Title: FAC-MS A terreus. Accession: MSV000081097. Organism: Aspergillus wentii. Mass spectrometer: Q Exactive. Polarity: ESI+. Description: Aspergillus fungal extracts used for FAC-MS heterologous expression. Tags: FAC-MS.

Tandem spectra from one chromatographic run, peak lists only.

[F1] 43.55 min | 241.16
83.0860 [2] 95.0858 [2] 145.1009 [3] 157.1009 [3] 171.0801 [100] 171.1165 [2] 172.0834 [11] 173.0957 [4] 185.0958 [8] 185.1323 [2]
189.0846 [3] 199.1113 [6] 199.1478 [2] 213.1632 [3] 227.1425 [8] 241.1581 [59]

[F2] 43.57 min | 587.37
199.1113 [5] 213.1273 [3] 225.1269 [9] 239.1425 [4] 243.1738 [6] 254.1662 [3] 267.1740 [18] 268.1771 [3] 285.1843 [100] 286.1876 [18]

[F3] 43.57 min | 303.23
173.0594 [3] 173.0957 [33] 174.0990 [4] 187.1113 [3] 215.1061 [44] 215.1420 [3] 216.1094 [6] 229.1218 [4] 241.1582 [2] 243.1737 [100]
244.1770 [19] 267.1736 [5] 285.0650 [4] 285.1841 [14] 286.1876 [3]

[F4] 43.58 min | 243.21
173.0957 [100] 174.0990 [11] 187.1113 [8]

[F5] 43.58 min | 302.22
159.1166 [2] 173.0595 [2] 173.0958 [30] 177.1271 [2] 187.1115 [3] 215.1063 [48] 215.1423 [2] 229.1220 [4] 241.1583 [3] 242.1662 [4]
243.1396 [2] 243.1738 [100] 255.1740 [2] 267.1738 [5] 283.0595 [5] 284.0628 [29] 285.0653 [3] 285.1843 [17] 302.2190 [3]

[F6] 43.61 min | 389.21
88.0761 [4] 126.0436 [3] 147.0328 [5] 173.0482 [22] 173.0958 [20] 191.0587 [51] 192.0622 [4] 203.0826 [5] 208.1110 [51] 209.0691 [4]
215.1065 [3] 217.1163 [100] 223.0632 [4] 225.0424 [3] 225.1271 [4] 229.1157 [4] 233.0693 [39] 238.1215 [17] 239.1290 [4] 243.1739 [56]
244.1774 [10] 255.1739 [5] 267.1741 [8] 271.1524 [3] 285.1844 [28] 286.1875 [6] 292.1581 [4] 293.1648 [4]

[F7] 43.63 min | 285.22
171.0801 [12] 183.0802 [13] 185.0957 [5] 187.1114 [6] 197.0957 [25] 198.0991 [4] 199.1114 [39] 200.1145 [6] 201.1270 [10] 211.1114 [19]
212.1203 [4] 213.1271 [28] 214.1304 [4] 215.1063 [40] 216.1097 [5] 225.1269 [72] 226.1301 [11] 229.1219 [14] 231.1376 [6] 237.1632 [4]
238.1348 [8] 239.1426 [18] 241.1580 [5] 243.1375 [9] 254.1660 [32] 255.1733 [9] 267.1738 [100] 268.1772 [21]

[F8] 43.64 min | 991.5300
98.9760 [5] 116.9859 [4] 144.9806 [5] 158.9963 [14] 243.1740 [2] 285.1846 [10] 327.1257 [24] 339.1263 [17] 341.1409 [90] 342.1448 [11]
345.1365 [36] 346.1401 [5] 353.1411 [44] 354.1449 [5] 357.1361 [9] 359.1516 [49] 360.1548 [6] 369.1365 [14] 370.1407 [4] 371.1509 [8]
383.1521 [3] 387.1472 [100] 388.1508 [11] 401.1636 [24] 402.1679 [2] 405.1584 [22] 419.1733 [5] 457.3987 [12]

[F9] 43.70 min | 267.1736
57.0376 [2] 83.0860 [2] 98.9845 [6] 185.0959 [2] 187.1113 [2] 197.0958 [100] 198.0990 [13] 211.1114 [15] 225.1270 [15] 238.1342 [3]
239.1427 [3] 253.1582 [4] 267.1738 [88]

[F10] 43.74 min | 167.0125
84.0118 [3] 84.9601 [100] 93.9844 [3] 102.0221 [4] 102.9705 [27] 107.0857 [3] 111.0206 [6] 120.9808 [6] 121.1012 [3] 124.0869 [3]
125.9861 [13] 143.9965 [3] 149.0231 [3] 149.0958 [2]

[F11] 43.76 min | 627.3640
285.1842 [3] 297.1767 [3] 307.1660 [21] 308.1694 [3] 325.1763 [100] 326.1796 [14] 417.2996 [6] 417.8013 [3]

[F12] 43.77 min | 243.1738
173.0959 [100] 174.0992 [11] 187.1115 [8] 201.1271 [2] 243.1740 [80]

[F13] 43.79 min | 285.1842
171.0801 [7] 183.0802 [5] 185.0957 [3] 187.1113 [4] 197.0957 [26] 198.0987 [3] 199.1114 [18] 200.1145 [2] 201.1270 [4] 211.1113 [11]
213.1270 [12] 215.1063 [24] 215.1425 [3] 216.1095 [3] 225.1269 [31] 226.1298 [3] 227.1426 [3] 229.1218 [6] 231.1375 [2] 238.1349 [3]
239.1425 [8] 241.1582 [4] 243.1377 [3] 254.1660 [14] 255.1733 [3] 267.1737 [49] 268.1772 [10] 285.1842 [100]

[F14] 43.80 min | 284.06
157.0645 [4] 171.0801 [11] 173.0959 [4] 183.0801 [10] 185.0957 [6] 187.1114 [6] 197.0957 [51] 199.1113 [32] 201.1270 [7] 211.1113 [18]
212.1191 [4] 213.1269 [22] 215.1062 [46] 215.1424 [6] 225.1269 [59] 227.1425 [5] 229.1218 [12] 231.1376 [4] 237.1632 [4] 238.1346 [7]
239.1425 [15] 241.1581 [8] 243.1375 [8] 254.1659 [25] 255.1738 [7] 257.1895 [4] 267.1737 [100] 284.0629 [24]

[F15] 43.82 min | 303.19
69.0705 [2] 95.0858 [4] 147.0800 [3] 173.0594 [7] 173.0958 [32] 174.0990 [3] 187.0750 [4] 187.1114 [4] 205.1219 [4] 215.1062 [100]
215.1413 [3] 216.1096 [14] 229.1218 [10] 233.1168 [4] 241.1580 [3] 243.1381 [6] 243.1738 [93] 244.1772 [16] 255.1737 [2] 257.1895 [4]
267.1737 [6] 276.1011 [4] 283.0594 [3] 284.0628 [19] 285.0652 [35] 285.1842 [34] 286.0677 [4] 286.1876 [7]

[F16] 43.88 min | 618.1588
283.0595 [100] 284.0629 [11] 301.0700 [15]

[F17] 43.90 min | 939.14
148.8655 [2] 259.2046 [2] 283.0594 [44] 284.0633 [8] 295.0268 [24] 301.0701 [4] 313.0372 [100] 314.0400 [9] 331.0151 [2] 331.0476 [88]
332.0515 [7] 336.0530 [9] 339.0174 [5] 349.0582 [5] 354.0645 [9] 357.0267 [25] 375.0380 [28] 414.0888 [2] 457.3995 [5] 551.0980 [8]
577.0787 [11] 578.0801 [2] 595.0900 [16] 596.0939 [2] 621.0679 [9] 639.0796 [7]

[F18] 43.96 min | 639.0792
95.0857 [3] 243.1741 [7] 259.2052 [28] 260.2085 [13] 261.2113 [3] 283.0594 [100] 284.0628 [11] 285.1839 [8] 295.0269 [10] 301.0695 [8]
301.2156 [4] 303.1946 [3] 313.0370 [22] 314.0406 [3] 319.2257 [25] 320.2290 [11] 321.2324 [3] 331.0478 [17] 357.0262 [6] 375.0374 [6]

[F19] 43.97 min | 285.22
157.0645 [5] 171.0801 [15] 183.0802 [9] 185.0958 [7] 187.1114 [8] 197.0958 [59] 198.0990 [8] 199.1113 [29] 201.1270 [8] 203.1063 [5]
211.1114 [19] 213.1271 [19] 215.1063 [49] 215.1424 [7] 216.1095 [7] 225.1269 [54] 226.1301 [8] 227.1425 [5] 229.1218 [16] 238.1347 [7]
239.1426 [12] 241.1582 [11] 243.1376 [12] 254.1660 [19] 255.1734 [6] 257.1895 [6] 267.1738 [100] 268.1771 [21]

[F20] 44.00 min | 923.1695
283.0595 [36] 284.0631 [9] 285.0652 [3] 301.0693 [7] 313.0378 [3] 323.0516 [100] 323.1606 [4] 324.0553 [12] 535.1226 [14] 536.1254 [3]
561.1019 [18] 562.1042 [6] 575.5013 [3] 579.1124 [24] 580.1163 [8] 605.0909 [6] 623.1057 [5]

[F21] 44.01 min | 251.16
149.0231 [7] 161.0067 [4] 170.0121 [11] 179.0174 [42] 188.0226 [100] 197.0280 [10] 223.1115 [2]

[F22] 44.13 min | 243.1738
173.0959 [100] 174.0992 [11] 179.0175 [3] 187.1115 [7] 188.0228 [8] 201.1273 [2] 243.1740 [80]

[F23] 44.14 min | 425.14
79.0547 [60] 81.0704 [100] 91.0546 [85] 93.0702 [76] 95.0858 [80] 105.0701 [96] 107.0857 [54] 133.0648 [52] 145.1011 [46] 157.1009 [62]
171.1167 [64] 183.1165 [54] 195.1165 [52] 197.1320 [49] 199.1112 [54] 209.1320 [58] 227.1430 [83] 237.1633 [44] 241.1585 [63] 242.1657 [74]
243.1740 [53] 283.0594 [48] 313.0371 [91] 331.0476 [80] 357.0269 [61] 366.2994 [79] 375.0372 [55] 425.1354 [63]

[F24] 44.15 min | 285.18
69.0341 [5] 171.0802 [13] 183.0804 [7] 185.0958 [6] 187.1114 [7] 197.0959 [66] 198.0992 [8] 199.1115 [24] 201.1272 [6] 211.1115 [20]
213.1272 [14] 215.1064 [38] 215.1426 [7] 216.1099 [5] 225.1271 [44] 225.1634 [5] 226.1299 [6] 227.1428 [5] 229.1220 [19] 238.1347 [6]
239.1427 [10] 241.1584 [13] 243.1377 [15] 254.1662 [15] 255.1742 [5] 257.1895 [8] 267.1739 [100] 268.1773 [17]

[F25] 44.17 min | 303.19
81.0703 [3] 95.0859 [4] 161.0594 [6] 173.0594 [4] 173.0958 [17] 175.0751 [5] 187.0750 [7] 203.1062 [6] 215.1063 [42] 216.1096 [6]
217.1219 [11] 229.1219 [52] 230.1252 [7] 233.1168 [3] 243.1376 [31] 243.1738 [46] 244.1409 [5] 244.1772 [9] 247.1324 [23] 248.1354 [4]
261.1479 [4] 267.1740 [6] 283.0596 [9] 284.0630 [57] 285.0652 [100] 285.1843 [79] 286.0677 [10] 286.1877 [16]

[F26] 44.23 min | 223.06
121.1011 [2] 149.0230 [100] 150.0263 [7] 171.0285 [3] 177.0542 [12] 179.0172 [4] 180.0338 [7] 183.0378 [4] 188.0226 [12] 192.0430 [8]
194.0933 [3] 203.0497 [2] 223.0596 [38]

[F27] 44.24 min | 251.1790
56.9655 [2] 59.0498 [3] 69.0705 [5] 81.0703 [2] 93.0702 [3] 95.0858 [3] 107.0857 [2] 131.0853 [4] 145.1009 [4] 149.0230 [15]
161.0065 [3] 170.0119 [9] 177.0906 [3] 179.0173 [39] 187.1478 [5] 188.0226 [100] 195.1163 [3] 197.0278 [12] 209.1321 [5] 215.1426 [2]
223.1112 [6] 233.1530 [3] 251.1787 [34]

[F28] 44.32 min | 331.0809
81.0704 [4] 91.0546 [9] 95.0859 [4] 98.9844 [7] 149.0230 [4] 173.1322 [2] 201.1268 [2] 227.0698 [5] 227.1425 [8] 239.1424 [3]
244.0728 [3] 251.1788 [4] 255.0645 [7] 255.1375 [8] 256.0714 [2] 256.1453 [6] 271.0597 [5] 272.0673 [100] 273.0706 [16] 281.1529 [2]
287.0907 [72] 288.0941 [10] 289.1062 [2] 299.0543 [59] 300.0576 [9]

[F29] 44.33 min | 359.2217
81.0703 [62] 93.0702 [37] 95.0858 [69] 105.0700 [39] 107.0857 [31] 109.1012 [39] 157.1009 [35] 163.0748 [34] 171.1164 [40] 183.1164 [31]
189.1269 [55] 197.1321 [38] 199.1475 [30] 211.1476 [43] 223.1476 [40] 225.1266 [33] 225.1633 [42] 239.1424 [36] 241.1581 [41] 253.1943 [53]
263.1787 [35] 273.1841 [33] 277.1643 [34] 281.1891 [51] 295.2050 [37] 299.2000 [39] 313.2148 [31] 359.2189 [100]

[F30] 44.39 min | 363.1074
255.0648 [4] 272.0673 [59] 273.0706 [8] 287.0907 [100] 288.0940 [15] 299.0543 [47] 300.0578 [7] 331.0801 [3]

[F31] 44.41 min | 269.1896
73.0654 [6] 81.0704 [2] 84.9602 [2] 89.0600 [3] 95.0858 [2] 109.1013 [2] 135.1014 [5] 157.0645 [3] 171.0801 [2] 171.1165 [5]
181.1007 [4] 183.1166 [7] 195.1165 [6] 198.0987 [2] 199.1113 [17] 200.1146 [2] 208.0930 [2] 209.1321 [16] 213.1269 [8] 222.1398 [6]
223.1481 [3] 227.1425 [6] 228.2317 [8] 236.1555 [4] 241.1580 [2] 251.1788 [100] 252.1822 [19] 269.1893 [65]

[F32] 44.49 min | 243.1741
173.0959 [100] 174.0992 [11] 187.1115 [9] 201.1272 [2] 243.1740 [82]

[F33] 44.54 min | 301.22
95.0858 [2] 109.1013 [3] 133.1009 [2] 181.1008 [2] 183.1165 [4] 189.1270 [2] 195.1164 [2] 201.1270 [3] 213.1270 [3] 215.1427 [2]
241.1583 [2] 253.1581 [3] 253.1945 [3] 255.2101 [3] 265.1946 [3] 268.1815 [3] 271.2050 [7] 283.0594 [100] 283.1687 [3] 283.2049 [8]
284.0628 [18] 301.2155 [37]

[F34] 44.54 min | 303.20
95.0858 [3] 109.1013 [4] 167.1063 [3] 173.0957 [39] 174.0990 [4] 175.0749 [3] 187.1113 [4] 189.1269 [5] 215.1062 [15] 215.1424 [3]
216.1095 [2] 229.1218 [6] 241.1580 [2] 242.1659 [2] 243.1388 [4] 243.1737 [100] 244.1771 [17] 247.1323 [2] 251.1787 [3] 267.1737 [4]
284.0628 [4] 284.2081 [2] 285.0649 [5] 285.1841 [19] 286.1877 [3]

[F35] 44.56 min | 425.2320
79.0547 [64] 81.0704 [81] 91.0546 [67] 93.0702 [54] 95.0859 [64] 105.0701 [65] 107.0493 [32] 107.0857 [46] 109.1014 [39] 119.0856 [34]
133.0647 [42] 157.1010 [38] 171.1165 [39] 173.0958 [46] 183.1167 [33] 195.1166 [40] 197.1322 [38] 209.1323 [35] 223.1476 [41] 227.1425 [50]
229.0854 [40] 229.1584 [43] 237.1635 [46] 241.1581 [38] 242.1661 [67] 243.1738 [45] 366.2989 [100] 385.0885 [97]

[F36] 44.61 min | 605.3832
173.0958 [12] 243.1738 [100] 244.1772 [15] 251.1789 [2]

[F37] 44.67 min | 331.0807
91.0546 [3] 151.0388 [4] 227.0698 [3] 244.0727 [3] 255.0646 [7] 256.0723 [2] 271.0595 [4] 272.0673 [100] 273.0706 [14] 287.0908 [72]
288.0941 [12] 299.0544 [44] 300.0578 [7] 331.0804 [2]

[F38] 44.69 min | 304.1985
69.0705 [3] 109.1013 [2] 111.1169 [4] 173.0959 [44] 174.0992 [11] 187.1114 [4] 199.1115 [2] 215.1063 [7] 215.1427 [4] 216.1096 [2]
229.1220 [2] 241.1584 [2] 243.1739 [100] 244.1772 [43] 245.1798 [4] 267.1738 [3] 269.1895 [4] 285.1844 [8] 286.1877 [4]

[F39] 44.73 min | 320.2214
95.0858 [4] 109.1013 [7] 173.0958 [12] 183.1166 [6] 189.1271 [4] 201.1271 [5] 213.1270 [4] 215.1063 [8] 215.1427 [5] 241.1583 [6]
243.1739 [100] 244.1772 [17] 253.1582 [16] 253.1945 [4] 254.1615 [8] 255.2104 [4] 259.1692 [4] 259.2052 [6] 268.1816 [36] 269.1849 [21]
271.2051 [10] 272.2085 [5] 283.2050 [11] 284.2085 [6] 301.1793 [6] 301.2155 [28] 302.1829 [4] 302.2189 [15]

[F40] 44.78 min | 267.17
69.0706 [4] 81.0705 [5] 83.0861 [4] 93.0703 [5] 95.0860 [10] 98.9846 [23] 109.1015 [5] 121.0649 [4] 169.1009 [4] 171.1166 [4]
183.1170 [5] 185.1325 [4] 187.1115 [4] 191.0589 [8] 197.0960 [100] 197.1322 [12] 198.0991 [12] 211.1116 [19] 211.1480 [7] 223.1477 [4]
225.1272 [17] 225.1637 [7] 226.1357 [4] 238.1350 [4] 239.1429 [8] 239.1792 [3] 249.1632 [4] 253.1584 [54]

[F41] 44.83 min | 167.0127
84.0118 [2] 84.9601 [100] 93.9844 [2] 102.0222 [4] 102.9705 [28] 107.0857 [2] 111.0207 [4] 120.9808 [7] 124.0869 [3] 125.9862 [13]
143.9966 [3] 149.0231 [2]

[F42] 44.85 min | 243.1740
159.0801 [2] 173.0958 [100] 174.0991 [11] 187.1114 [9] 201.1271 [2] 243.1738 [84]

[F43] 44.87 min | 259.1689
56.9655 [5] 81.0703 [4] 95.0858 [4] 129.0222 [4] 131.0853 [7] 136.9308 [9] 145.1008 [5] 147.0325 [18] 154.9413 [35] 172.9425 [5]
172.9518 [31] 173.0481 [38] 177.9572 [12] 189.0906 [47] 190.0939 [4] 191.0586 [100] 195.9678 [10] 199.1113 [6] 203.0824 [6] 208.1109 [6]
209.0692 [6] 217.1159 [14] 219.0535 [84] 237.0640 [5] 241.1581 [16] 241.1942 [4] 243.1736 [6] 259.1687 [38]

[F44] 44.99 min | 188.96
106.9047 [100] 147.0499 [2] 147.9308 [96] 149.0231 [38] 165.9414 [2]

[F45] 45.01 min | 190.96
59.0499 [7] 82.0143 [3] 100.0246 [3] 105.9631 [3] 106.9048 [2] 108.9043 [100] 110.0088 [24] 128.0191 [35] 149.0231 [65] 149.9305 [92]
150.0264 [8] 151.0349 [4] 167.9410 [3] 190.9570 [2]

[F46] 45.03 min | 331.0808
91.0546 [7] 98.9845 [5] 149.0231 [3] 173.1324 [2] 227.0698 [4] 243.0649 [3] 244.0726 [4] 255.0647 [8] 256.0723 [2] 271.0596 [5]
272.0673 [100] 273.0707 [15] 287.0908 [75] 288.0942 [12] 299.0544 [49] 300.0577 [8]

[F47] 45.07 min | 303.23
147.0801 [2] 173.0593 [5] 173.0957 [3] 187.0749 [3] 205.1218 [3] 215.1060 [100] 216.1093 [14] 229.1217 [8] 243.1374 [3] 243.1737 [6]
257.1893 [2] 285.1841 [24] 286.1874 [5]

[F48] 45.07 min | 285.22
147.0801 [3] 173.0594 [7] 187.0750 [5] 187.1114 [2] 197.0957 [3] 200.0828 [2] 205.1219 [2] 215.1062 [100] 216.1094 [12] 229.1218 [10]
243.1376 [3] 257.1893 [2] 267.1737 [4] 267.2098 [2]

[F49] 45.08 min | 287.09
69.0705 [6] 95.0859 [2] 111.1170 [5] 147.0803 [2] 148.0834 [2] 173.0595 [4] 174.0626 [5] 187.0755 [2] 188.0783 [3] 198.0990 [3]
199.1115 [3] 215.1063 [34] 216.1096 [100] 217.1125 [12] 229.1220 [3] 230.1252 [11] 241.1585 [2] 244.1409 [3] 258.1932 [2] 268.1773 [4]
268.2137 [3] 269.1901 [5] 272.0673 [10] 287.0908 [50]

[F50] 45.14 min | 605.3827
147.0803 [2] 173.0595 [4] 215.1062 [100] 216.1095 [10] 229.1218 [6] 243.1374 [4] 257.1890 [3] 285.1841 [67] 286.1874 [10]

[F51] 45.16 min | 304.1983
147.0800 [2] 173.0593 [5] 187.0748 [3] 205.1217 [3] 215.1060 [100] 216.1092 [35] 217.1122 [3] 229.1216 [8] 230.1248 [3] 243.1374 [3]
243.1736 [3] 257.1892 [2] 285.1840 [21] 286.1873 [12]
